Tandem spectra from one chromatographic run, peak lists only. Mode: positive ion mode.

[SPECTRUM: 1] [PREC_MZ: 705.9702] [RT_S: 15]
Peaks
572.7503|5
576.6652|4
602.0145|13
622.0280|11
644.0129|100
645.0081|23
685.9737|8

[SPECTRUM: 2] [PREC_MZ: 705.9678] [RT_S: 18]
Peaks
206.9626|8
339.1546|7
353.2456|7
582.0173|8
596.9631|6
602.0254|25
622.0096|13
622.0587|10
644.0107|100
645.0234|21

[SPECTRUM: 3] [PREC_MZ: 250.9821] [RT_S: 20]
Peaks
132.9379|19
166.9485|29
176.9295|43
180.9271|14
194.9376|100
195.9420|21
203.9310|12
204.9335|45
212.9505|62
213.9530|21

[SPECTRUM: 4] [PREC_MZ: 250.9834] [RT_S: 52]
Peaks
166.9423|9
176.9301|34
185.9243|11
186.9230|8
194.9410|60
203.9371|18
204.9326|14
208.9201|11
212.9485|100
249.1145|7

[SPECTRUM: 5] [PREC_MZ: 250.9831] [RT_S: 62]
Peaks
132.9350|13
166.9412|12
176.9357|13
184.9590|9
185.9212|22
194.9381|100
195.9415|25
204.9344|34
208.9073|10
212.9445|52

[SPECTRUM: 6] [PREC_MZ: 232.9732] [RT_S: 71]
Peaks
130.9222|18
132.9377|33
148.9343|20
158.9261|30
166.9433|100
168.9200|18
176.9249|26
184.9528|29
194.9383|45
212.9491|27

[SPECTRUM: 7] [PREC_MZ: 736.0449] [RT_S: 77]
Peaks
131.0020|7
148.0829|5
149.0053|5
330.0667|5
622.0197|24
644.0082|100
645.0024|13
646.0070|9
646.1424|5
656.9542|5

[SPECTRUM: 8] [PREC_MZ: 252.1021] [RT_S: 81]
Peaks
110.0687|14
111.0710|6
136.0597|100
166.9465|16
177.9083|9
178.1299|14
184.9546|6
194.9377|22
204.9338|4
212.9512|6

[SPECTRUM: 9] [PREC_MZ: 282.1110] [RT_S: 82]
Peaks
123.0775|11
136.0597|100
150.0755|17
152.0552|16
204.9406|13
222.9503|7
240.9629|16
242.9403|9
252.9280|20
258.9718|12

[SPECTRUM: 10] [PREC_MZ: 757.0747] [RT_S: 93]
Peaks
136.0590|100
137.0617|6
622.0311|44
623.0367|13
644.0201|5

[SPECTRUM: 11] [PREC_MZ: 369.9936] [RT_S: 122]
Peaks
206.9700|24
224.9385|23
242.9529|39
260.9596|100
261.9621|21
277.9728|12
278.9740|28
300.9776|23
302.9130|13
334.9818|17

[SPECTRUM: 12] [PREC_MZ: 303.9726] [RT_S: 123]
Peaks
176.9294|14
212.9524|13
229.9302|12
240.9695|53
242.9502|50
252.9476|13
258.9812|100
260.9586|46
261.9574|12
278.9728|26

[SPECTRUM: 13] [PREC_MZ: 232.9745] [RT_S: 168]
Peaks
130.9228|31
132.9382|43
148.9341|24
158.9278|25
166.9439|100
167.9115|24
184.9560|35
194.9383|23
203.9344|29
212.9543|20

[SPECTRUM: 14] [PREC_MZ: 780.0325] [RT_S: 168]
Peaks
157.0466|11
159.0244|100
160.0273|12
332.9033|5
622.0294|5
644.0154|52
645.0120|8
646.0074|5

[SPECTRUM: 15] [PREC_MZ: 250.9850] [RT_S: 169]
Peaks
132.9389|13
166.9423|18
184.9641|7
186.9826|7
194.9377|100
196.9466|7
203.8532|8
203.9406|12
204.9302|14
212.9518|45

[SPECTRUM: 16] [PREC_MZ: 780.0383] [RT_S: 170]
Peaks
157.0448|31
159.0253|100
582.8212|8
615.6526|8
622.0377|7
643.8210|7
643.8856|6
644.0046|82
645.0123|27
653.2910|6

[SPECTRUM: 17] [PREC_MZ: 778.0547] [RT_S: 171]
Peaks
157.0469|16
159.0261|28
506.8773|5
565.6765|7
631.3414|7
635.2184|6
639.7794|4
644.0126|100
645.0156|15
768.0075|5

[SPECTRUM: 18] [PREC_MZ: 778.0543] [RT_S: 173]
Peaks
157.0440|20
157.0814|6
159.0237|14
160.0348|5
528.8279|5
622.0601|6
622.6003|4
644.0146|100
645.0150|16
670.8263|5

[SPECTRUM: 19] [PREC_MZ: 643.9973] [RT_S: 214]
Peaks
277.0638|33
281.0196|36
355.1984|42
421.9782|46
445.1018|34
560.0914|35
562.9426|52
582.0214|100
602.0444|36

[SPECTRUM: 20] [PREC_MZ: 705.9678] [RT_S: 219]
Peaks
387.2163|4
539.9274|5
602.0255|11
603.0229|5
622.0334|14
643.9052|5
644.0146|100
645.0109|15
646.0223|7
705.9738|51

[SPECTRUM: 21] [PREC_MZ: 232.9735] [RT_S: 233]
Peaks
116.9067|16
130.9229|39
132.9402|31
148.9309|25
166.9426|100
176.9390|31
184.9531|43
194.9390|38
203.9360|42
212.9520|50

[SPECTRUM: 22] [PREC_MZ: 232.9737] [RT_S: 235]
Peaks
130.9241|21
132.9391|38
148.9350|43
158.9300|23
166.9420|100
176.9321|31
180.9211|28
184.9554|43
194.9379|19
203.9350|25

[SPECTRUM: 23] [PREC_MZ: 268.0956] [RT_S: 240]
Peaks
99.0457|7
136.0596|100
137.0490|14
148.9931|7
158.9745|12
202.9282|9
206.9204|8
211.1497|9
234.9134|11
252.9250|7

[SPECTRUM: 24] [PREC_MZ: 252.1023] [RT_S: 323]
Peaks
130.9256|13
132.9356|17
136.0598|100
137.0602|10
166.9438|23
180.9188|11
184.9542|14
194.9379|32
204.9397|11
212.9475|61

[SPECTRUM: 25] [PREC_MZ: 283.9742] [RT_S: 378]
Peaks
152.0552|51
206.9348|19
234.9166|26
242.9416|21
250.9423|24
252.9266|100
253.9350|22
258.9756|20
266.9020|20
268.9530|25

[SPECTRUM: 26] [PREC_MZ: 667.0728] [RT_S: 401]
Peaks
540.0105|12
558.0118|4
622.0280|100
623.0339|18

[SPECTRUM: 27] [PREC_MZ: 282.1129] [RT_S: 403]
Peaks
150.0747|18
152.0533|100
206.9200|18
222.9556|24
234.9276|16
240.9599|44
242.9373|17
252.9297|58
258.9721|21
266.9077|20

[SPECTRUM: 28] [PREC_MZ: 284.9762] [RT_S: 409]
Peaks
152.0540|54
204.9451|17
222.9555|38
240.9617|45
242.9465|22
250.9442|44
252.9256|100
253.9232|21
266.9045|23
268.9580|63

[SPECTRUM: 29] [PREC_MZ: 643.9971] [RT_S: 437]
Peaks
172.0029|58
354.8824|74
460.7871|60
470.9835|60
536.7277|69
548.7690|54
560.1849|63
561.0226|58
563.1896|82
602.0189|100

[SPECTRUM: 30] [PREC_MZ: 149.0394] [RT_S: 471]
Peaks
106.9768|8
108.0471|10
110.0262|12
115.0010|31
115.9996|8
116.9999|7
131.0587|7
133.0098|100
134.0110|40
135.0269|7

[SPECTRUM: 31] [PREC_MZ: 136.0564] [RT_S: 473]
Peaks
109.0462|4
113.9570|6
119.0330|100
120.0142|9
120.0369|5
121.0686|6
136.0594|90

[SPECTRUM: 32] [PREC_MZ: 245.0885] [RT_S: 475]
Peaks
125.0681|21
127.0452|8
153.1010|6
181.0951|100
182.0990|13

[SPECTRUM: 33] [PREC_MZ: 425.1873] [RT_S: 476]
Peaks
240.9610|47
282.9202|27
292.9256|23
297.9719|37
318.0309|24
331.2144|22
356.9969|24
373.0391|23
407.1868|100
408.1886|35

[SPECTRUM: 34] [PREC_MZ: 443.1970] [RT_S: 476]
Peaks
407.1875|18
425.1956|100
426.2004|18
427.1987|5

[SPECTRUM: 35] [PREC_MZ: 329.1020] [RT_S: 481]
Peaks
110.0668|25
122.0678|26
123.0767|100
124.0846|27
144.0459|21
153.0371|16
153.0564|29
191.1286|36
221.1379|19
253.1071|25

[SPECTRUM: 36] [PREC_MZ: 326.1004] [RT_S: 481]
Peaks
111.0437|7
123.0770|5
136.0589|37
137.0650|7
150.0751|100
151.0772|14
152.0548|24

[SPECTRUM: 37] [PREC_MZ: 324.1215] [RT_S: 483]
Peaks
101.0605|8
136.0600|44
150.0757|100
151.0822|5
152.0546|40
240.9746|4
277.0905|4

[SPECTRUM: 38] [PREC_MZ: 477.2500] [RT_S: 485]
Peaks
243.9726|8
276.1568|14
294.1681|40
295.1713|8
312.1797|9
386.1973|17
414.1930|18
432.2036|100
433.2073|26
475.0985|6

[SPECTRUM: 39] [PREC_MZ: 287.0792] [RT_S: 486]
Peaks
96.0052|5
97.0268|12
113.0328|100
114.0353|6
115.0388|20
175.0615|4

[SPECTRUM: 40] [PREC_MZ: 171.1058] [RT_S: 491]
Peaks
115.0524|13
168.0649|12
169.0740|100

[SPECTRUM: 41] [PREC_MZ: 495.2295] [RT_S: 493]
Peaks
240.0295|6
242.0867|4
255.0430|7
259.1120|100
260.1172|11
277.0920|5
454.1495|64
455.1552|9

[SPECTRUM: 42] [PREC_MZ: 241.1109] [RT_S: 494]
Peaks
121.0747|49
133.0726|33
135.0909|91
145.0747|26
163.0837|100
164.0892|22
181.0942|35
182.0982|18
199.1028|21
223.1101|22

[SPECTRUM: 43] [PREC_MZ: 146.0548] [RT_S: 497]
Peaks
104.0153|2
104.0472|10
115.0063|2
117.0547|11
118.0626|4
119.0656|2
121.0879|2
128.0466|9
130.0233|2
146.0579|100

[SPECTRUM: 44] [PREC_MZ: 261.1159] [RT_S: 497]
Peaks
107.0465|100
113.0706|32
119.0499|21
136.0735|93
146.0583|19
154.0730|39
155.0794|37
217.0742|62
218.0847|20
219.0909|20

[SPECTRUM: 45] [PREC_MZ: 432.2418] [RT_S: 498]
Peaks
103.1187|11
125.0659|15
137.0683|100
182.1263|58
221.1580|11
249.1573|19
294.2131|25
385.2397|14
387.2012|15
388.1803|11

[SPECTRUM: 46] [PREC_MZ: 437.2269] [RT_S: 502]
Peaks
222.1209|5
322.1370|10
405.2103|100
406.2191|16
407.2108|6

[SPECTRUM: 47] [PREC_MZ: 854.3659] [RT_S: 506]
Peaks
401.2388|4
419.1367|10
437.1476|9
439.1613|5
452.1542|5
453.1598|5
454.1506|100
455.1561|75
456.1596|17
457.1581|16

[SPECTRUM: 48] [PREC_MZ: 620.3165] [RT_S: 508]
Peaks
201.1212|8
239.0674|6
401.2390|8
420.2125|100
420.7143|39
421.2168|10
439.1869|17
477.9876|7
540.0041|27
558.0169|7

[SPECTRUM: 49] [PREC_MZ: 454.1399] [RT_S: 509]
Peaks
185.9811|90
210.0383|77
225.0329|83
234.0090|78
239.0455|100
243.0456|84
254.0679|100
272.0447|97
338.1227|74
434.2610|76

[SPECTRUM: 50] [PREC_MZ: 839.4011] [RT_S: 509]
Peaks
239.0672|16
257.0766|7
439.1838|100
440.1891|30
441.1781|6
454.1561|6
457.1950|6
644.0200|4
839.4128|25

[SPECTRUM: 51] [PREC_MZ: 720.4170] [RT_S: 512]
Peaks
215.0717|40
335.0698|39
347.8228|39
438.1221|43
439.1775|45
466.9398|43
622.0236|100
704.4473|79
716.4053|45
718.4229|55

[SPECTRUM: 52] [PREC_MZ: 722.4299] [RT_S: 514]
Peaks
324.1319|4
366.2175|4
440.1897|4
622.0300|8
719.4083|9
720.4332|100

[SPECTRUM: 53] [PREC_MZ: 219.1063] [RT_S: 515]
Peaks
103.0520|17
104.0561|4
113.0319|13
118.0648|8
120.0784|100
128.0571|12
129.0665|4
146.0942|28
176.9896|5
191.1180|5

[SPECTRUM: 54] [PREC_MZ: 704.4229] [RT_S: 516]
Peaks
200.9902|54
213.0998|49
244.0579|100
282.1204|50
344.1508|63
347.0777|59
358.1312|51
374.1530|51
423.2404|49
622.0182|73

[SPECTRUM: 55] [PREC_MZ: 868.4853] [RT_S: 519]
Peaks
867.4908|1
868.5067|100

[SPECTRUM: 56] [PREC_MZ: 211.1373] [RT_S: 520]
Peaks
98.0583|5
114.0887|18
137.0687|7
138.1246|31
153.0640|12
154.0709|100
155.0755|8
155.1517|12
183.1470|32
194.1176|6

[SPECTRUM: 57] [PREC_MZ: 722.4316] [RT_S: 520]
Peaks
114.0890|38
129.0518|57
147.0630|42
253.2003|100
254.1939|52
319.0502|38
622.0319|64
704.4528|68
705.4462|71
720.4206|67

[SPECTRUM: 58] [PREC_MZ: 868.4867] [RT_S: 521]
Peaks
111.9574|71
211.1400|62
282.1231|84
350.0446|68
390.9059|62
397.0657|83
471.2015|95
564.8481|63
609.9714|62
644.0406|100

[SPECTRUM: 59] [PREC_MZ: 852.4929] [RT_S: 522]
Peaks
644.0082|90
706.4503|100

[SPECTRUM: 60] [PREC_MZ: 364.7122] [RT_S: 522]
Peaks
129.0520|56
136.0649|40
147.1140|24
164.0862|30
242.0856|27
249.9912|31
252.0869|42
293.0105|24
356.0341|28
364.7162|100

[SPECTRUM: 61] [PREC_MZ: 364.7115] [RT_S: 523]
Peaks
111.0431|86
203.0771|83
205.1216|66
211.0708|64
211.1508|71
288.9111|85
317.1561|100
346.2181|62
360.0323|74
364.7106|69

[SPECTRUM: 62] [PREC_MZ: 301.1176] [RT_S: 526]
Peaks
120.0748|7
122.0557|7
130.0641|8
141.1035|10
146.0598|7
157.0741|6
179.0348|7
181.0969|11
240.9595|10
301.1208|100

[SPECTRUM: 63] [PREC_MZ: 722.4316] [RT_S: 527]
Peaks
301.0377|55
302.0396|16
303.0351|19
319.0494|100
320.0499|17
321.0457|39
510.1803|17
511.1764|88
512.1790|29
513.1736|32

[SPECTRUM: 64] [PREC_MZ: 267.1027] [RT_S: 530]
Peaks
107.0343|12
134.0418|16
182.0474|100
200.1101|13
204.9396|17
208.2014|33
209.2063|12
210.9100|11
211.0109|10
240.9667|19

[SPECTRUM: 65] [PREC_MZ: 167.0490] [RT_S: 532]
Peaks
115.0014|27
133.0111|74
134.0121|19
135.0071|12
138.9833|13
148.0374|17
149.0420|18
151.0219|100
152.0225|27
167.0510|15

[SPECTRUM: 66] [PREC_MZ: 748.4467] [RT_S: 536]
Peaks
748.4630|100

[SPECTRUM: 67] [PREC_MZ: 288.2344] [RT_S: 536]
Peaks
120.0792|46
136.0629|67
172.0985|52
175.1055|35
178.1600|44
186.1112|46
232.2068|35
245.1314|49
271.2140|100
272.9931|34

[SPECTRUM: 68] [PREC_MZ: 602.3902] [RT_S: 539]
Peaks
255.1153|84
284.0683|94
301.1279|91
315.1493|73
325.1099|73
327.1776|78
366.2696|74
420.2958|85
600.3182|89
600.3859|100

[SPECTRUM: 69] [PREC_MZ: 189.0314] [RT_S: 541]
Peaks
130.0626|7
130.1162|6
133.0124|100
134.0101|12
149.0388|26
151.0208|91
167.0562|15
169.0351|95
170.0383|10
172.0349|7

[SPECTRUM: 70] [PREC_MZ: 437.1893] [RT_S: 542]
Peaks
187.1061|15
200.1155|47
201.1226|27
214.1324|45
285.2179|28
337.2252|19
389.2681|26
390.1992|22
417.2648|100
418.2669|45

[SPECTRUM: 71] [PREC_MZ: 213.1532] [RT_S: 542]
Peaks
113.0252|7
114.0918|12
126.0857|12
131.9296|7
140.1425|100
141.1437|7
145.0703|7
163.1159|7
168.1284|8
211.1447|15

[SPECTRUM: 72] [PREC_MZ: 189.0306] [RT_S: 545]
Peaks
100.9341|11
115.0044|15
133.0115|85
138.9565|11
149.0408|26
151.0223|100
152.0300|9
169.0339|89
170.0527|10
171.0765|9

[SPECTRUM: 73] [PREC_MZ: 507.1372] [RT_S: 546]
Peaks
225.1122|4
241.0947|4
243.0885|10
245.0878|4
265.0681|100
266.0688|18
339.2473|5
351.2303|4
478.2270|4
505.2814|5

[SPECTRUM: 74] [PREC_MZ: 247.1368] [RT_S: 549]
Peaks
103.0521|12
113.0365|20
118.0615|11
119.0695|12
120.0780|100
148.0734|15
156.0850|17
162.1126|10
174.1261|45
202.1194|14

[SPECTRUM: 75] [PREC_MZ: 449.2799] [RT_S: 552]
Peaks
186.1007|13
200.1170|31
201.1230|22
214.1325|39
298.2264|15
299.2334|28
302.2576|19
403.2843|24
431.2798|100
432.2828|28

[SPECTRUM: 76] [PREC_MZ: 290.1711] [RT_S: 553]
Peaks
110.0928|5
208.2041|100
209.2081|14

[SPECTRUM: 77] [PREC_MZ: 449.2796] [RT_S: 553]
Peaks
178.0959|34
200.1172|39
201.1222|34
214.1315|48
298.2261|30
299.2351|33
403.2835|32
431.2789|100
432.2820|35
447.2764|50

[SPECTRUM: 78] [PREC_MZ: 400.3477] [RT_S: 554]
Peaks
100.0356|12
115.9589|18
132.0419|17
160.0370|22
201.1189|20
236.2006|25
238.2116|32
357.2576|12
398.2524|15
398.3434|100

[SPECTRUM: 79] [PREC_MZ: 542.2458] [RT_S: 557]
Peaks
251.0976|18
278.1057|16
320.1591|22
334.1708|17
378.1855|27
389.2164|66
405.2078|54
406.2177|100
407.2215|30
423.2177|60

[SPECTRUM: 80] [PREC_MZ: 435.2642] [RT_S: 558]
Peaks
136.0620|28
137.0694|16
239.1134|21
274.1880|16
339.2505|21
416.2637|17
417.2670|100
418.2709|20
433.2487|17
435.2701|24

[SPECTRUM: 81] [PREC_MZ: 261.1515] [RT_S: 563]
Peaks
103.0505|27
113.0325|9
119.0697|9
120.0794|100
121.0815|29
136.0613|11
145.0894|9
188.1421|69
189.1486|8
233.1624|10

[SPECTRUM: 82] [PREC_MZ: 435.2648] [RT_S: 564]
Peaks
206.1891|10
211.1208|10
238.1081|6
239.1174|15
337.2236|18
339.2406|11
349.2258|11
399.2469|9
417.2650|100
418.2656|28

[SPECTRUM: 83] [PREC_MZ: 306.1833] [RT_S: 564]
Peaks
134.0953|8
136.0592|81
177.1081|7
222.2225|27
223.2253|16
227.0668|8
259.0765|7
304.1972|16
304.2252|20
304.2610|100

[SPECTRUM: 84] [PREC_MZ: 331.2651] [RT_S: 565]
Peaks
172.0974|24
173.1031|14
186.1133|19
187.1209|13
220.2056|30
222.2202|12
234.2196|16
301.2630|28
313.2628|100
314.2643|20

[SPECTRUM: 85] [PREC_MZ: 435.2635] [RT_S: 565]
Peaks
207.1950|8
238.1106|11
239.1187|19
337.2256|19
339.2370|12
349.2252|11
350.2309|9
417.2646|100
418.2728|22
435.2596|17

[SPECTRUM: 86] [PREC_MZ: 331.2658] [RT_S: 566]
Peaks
172.0968|41
173.1036|18
186.1123|18
187.1190|16
188.0918|19
220.2052|24
301.2605|19
313.2623|100
314.2654|28
329.2587|33

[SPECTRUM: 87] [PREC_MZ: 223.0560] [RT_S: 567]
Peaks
110.0918|5
171.0108|4
178.9732|5
190.9987|35
192.0038|11
207.0303|100
208.0321|19
209.0109|59
210.0134|6
211.0020|9

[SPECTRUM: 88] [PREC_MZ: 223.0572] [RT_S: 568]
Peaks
162.1237|6
162.9662|6
189.0254|7
190.9974|52
194.9545|6
196.9743|6
207.0299|100
208.0323|24
209.0096|60
210.0107|8

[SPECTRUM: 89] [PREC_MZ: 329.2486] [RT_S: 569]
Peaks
136.0690|25
160.0641|22
183.0767|19
187.1209|16
188.0950|100
199.0465|16
220.2071|23
222.2200|40
223.2275|33
225.0370|22

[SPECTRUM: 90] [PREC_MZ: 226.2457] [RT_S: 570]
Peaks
126.9664|22
137.9625|21
190.9978|24
191.9979|32
192.9954|64
208.0281|31
209.0280|52
210.0088|53
211.0104|59
224.2363|100

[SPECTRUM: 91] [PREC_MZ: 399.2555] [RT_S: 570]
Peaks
112.0729|23
132.0424|33
136.0592|27
225.0999|22
236.1992|16
250.2158|45
251.2200|16
252.2298|100
253.2321|14
268.2281|13

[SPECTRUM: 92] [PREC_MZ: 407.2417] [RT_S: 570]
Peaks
136.0605|36
139.0485|100
167.0534|31
171.0156|30
207.0346|43
224.0655|36
236.1247|36
241.0177|30
327.2414|29
405.0608|33

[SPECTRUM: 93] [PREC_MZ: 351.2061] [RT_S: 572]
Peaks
147.0104|43
177.1128|100
178.0759|29
194.1935|29
251.1197|31
258.2229|59
288.2278|40
335.2070|28
349.1992|50
349.2672|32

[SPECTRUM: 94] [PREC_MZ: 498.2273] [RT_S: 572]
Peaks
136.0622|30
229.9228|22
253.1291|23
350.2166|30
351.2177|20
453.2451|27
454.2510|100
455.2514|58
470.2346|41
480.2226|23

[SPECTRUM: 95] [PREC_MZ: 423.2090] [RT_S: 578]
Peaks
122.0588|47
136.0588|74
177.0896|44
193.1267|49
260.1206|42
262.1085|65
274.2308|43
360.1499|43
405.2079|70
421.2815|100

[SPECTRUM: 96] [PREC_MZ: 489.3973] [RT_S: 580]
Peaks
125.0969|6
158.0541|6
171.0828|7
230.1492|7
293.1071|9
316.8752|8
444.3535|100
445.3486|36
446.3502|9
472.2890|11

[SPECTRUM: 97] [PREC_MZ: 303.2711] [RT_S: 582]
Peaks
106.0828|22
136.0629|10
189.1349|21
190.1420|12
207.0296|14
216.0838|11
216.1525|13
258.2761|14
284.2924|47
301.2630|100

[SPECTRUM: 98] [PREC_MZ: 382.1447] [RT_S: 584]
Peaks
182.0473|100
183.0493|7
194.0474|31
250.1100|67
251.1119|8

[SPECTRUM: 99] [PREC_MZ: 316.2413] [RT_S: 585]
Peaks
155.1415|12
166.9957|6
211.2043|100
212.2062|17
225.0404|26
236.2347|20
256.2632|11
270.2366|8
300.0634|7
314.2856|8

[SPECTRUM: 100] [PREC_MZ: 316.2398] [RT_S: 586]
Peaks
121.0967|9
182.0168|11
187.0033|12
211.2048|100
212.2059|27
223.0619|21
225.0429|32
236.2379|21
256.2668|17
314.2881|11

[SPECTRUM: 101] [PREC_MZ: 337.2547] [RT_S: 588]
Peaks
130.0687|62
136.0609|100
197.1064|54
209.1067|64
210.0699|53
227.0158|62
229.0140|55
284.0859|62
335.2134|78
335.2393|63

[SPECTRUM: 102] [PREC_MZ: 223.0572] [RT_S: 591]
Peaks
190.9982|75
191.9938|5
192.9947|5
207.0314|100
208.0318|21
209.0082|90
210.0070|15

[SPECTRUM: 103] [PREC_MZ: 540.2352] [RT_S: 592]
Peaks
132.0475|6
170.0155|8
278.1466|14
353.2576|7
391.1958|100
392.1940|24
393.2120|6
405.1819|6
423.2338|8
538.3861|6

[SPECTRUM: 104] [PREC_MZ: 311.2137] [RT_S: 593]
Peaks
95.0819|68
109.1003|100
121.0590|69
136.0586|57
175.1429|63
177.1272|69
246.1870|66
275.1926|77
293.1997|82
309.1676|62

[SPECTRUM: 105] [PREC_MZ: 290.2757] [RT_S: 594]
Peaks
107.0491|19
107.0884|28
142.0142|22
175.1112|19
198.2198|100
206.1335|18
213.1335|19
257.0014|19
275.2091|20
288.2372|48

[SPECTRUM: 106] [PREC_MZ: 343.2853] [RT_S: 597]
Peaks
96.0945|7
160.9464|7
183.1725|10
184.0956|9
196.2036|10
240.2312|100
241.2315|24
282.2805|6
300.9235|6
323.2505|6

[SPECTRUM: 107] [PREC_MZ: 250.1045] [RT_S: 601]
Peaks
134.0437|39
165.0211|19
167.0237|5
182.0475|100
183.0484|12
194.0465|7

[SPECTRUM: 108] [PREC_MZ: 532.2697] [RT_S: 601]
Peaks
137.1302|13
146.0578|16
158.0582|29
186.0899|14
199.0825|13
225.1001|24
236.2016|12
245.0889|20
270.1823|100
367.2375|27

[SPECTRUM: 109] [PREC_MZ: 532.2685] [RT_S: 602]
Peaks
137.1301|20
158.0573|70
186.0896|16
199.0853|16
225.0997|20
236.2001|19
245.0891|28
270.1832|100
271.1827|18
367.2388|18

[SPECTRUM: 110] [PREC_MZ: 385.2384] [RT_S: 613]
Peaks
112.0738|17
132.0435|20
196.2050|12
198.1022|13
201.0969|24
236.2016|50
238.2146|100
239.2203|14
254.2104|12
357.2504|20

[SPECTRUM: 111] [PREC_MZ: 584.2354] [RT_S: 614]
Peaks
105.0710|23
148.0374|100
202.0495|66
239.1421|25
265.1196|46
283.1319|28
318.1106|33
319.1159|19
344.1236|22
386.1717|36

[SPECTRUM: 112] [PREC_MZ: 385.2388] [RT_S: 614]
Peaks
112.0736|25
132.0416|48
201.0979|9
229.0942|12
236.1980|67
237.2099|14
238.2132|100
239.2167|10
254.2078|7
367.2407|7

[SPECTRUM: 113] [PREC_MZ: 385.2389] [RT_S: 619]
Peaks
112.0739|29
132.0426|26
201.1005|19
229.0959|11
236.1990|65
237.2017|12
238.2144|100
239.2171|20
254.2106|13
357.2524|12

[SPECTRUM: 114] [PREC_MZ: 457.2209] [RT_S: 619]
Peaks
162.0531|25
170.0203|17
184.0354|39
185.0381|8
196.0578|6
202.0439|9
278.1712|67
279.1726|10
296.1826|100
297.1875|19

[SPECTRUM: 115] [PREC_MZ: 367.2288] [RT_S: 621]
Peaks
117.0694|52
131.9078|45
167.0719|37
168.0802|79
180.0772|100
181.0764|39
182.0922|63
195.0941|42
306.2105|53
323.2455|84

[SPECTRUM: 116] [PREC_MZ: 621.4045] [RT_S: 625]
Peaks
324.2129|19
331.9517|11
393.9666|19
413.9742|19
415.9687|19
455.9886|22
475.9938|27
477.9907|39
540.0059|100
558.0175|30

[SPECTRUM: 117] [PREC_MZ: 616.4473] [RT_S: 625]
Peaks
117.0904|80
175.1300|32
324.2102|51
333.2022|31
476.2832|54
502.0985|26
504.1044|28
613.2468|27
614.2335|100
616.4434|33

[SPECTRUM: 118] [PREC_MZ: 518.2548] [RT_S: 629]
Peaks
112.0737|12
132.0445|19
144.0786|16
172.0714|16
222.1826|100
223.1868|20
224.1997|17
243.1133|15
335.2094|10
371.2314|23

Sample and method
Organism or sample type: Pseudoalteromonas sp. with Aspergillus fumigatus
Acquired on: maXis
Treatment: co-culture with Aspergillus fumigatus
Strain: CO133X
Extract: ethyl acetate
Medium: M1 agar
Data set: Pseudoalteromonas sp. genome mining.
Keywords: Pseudoalteromonas PKS NRPS
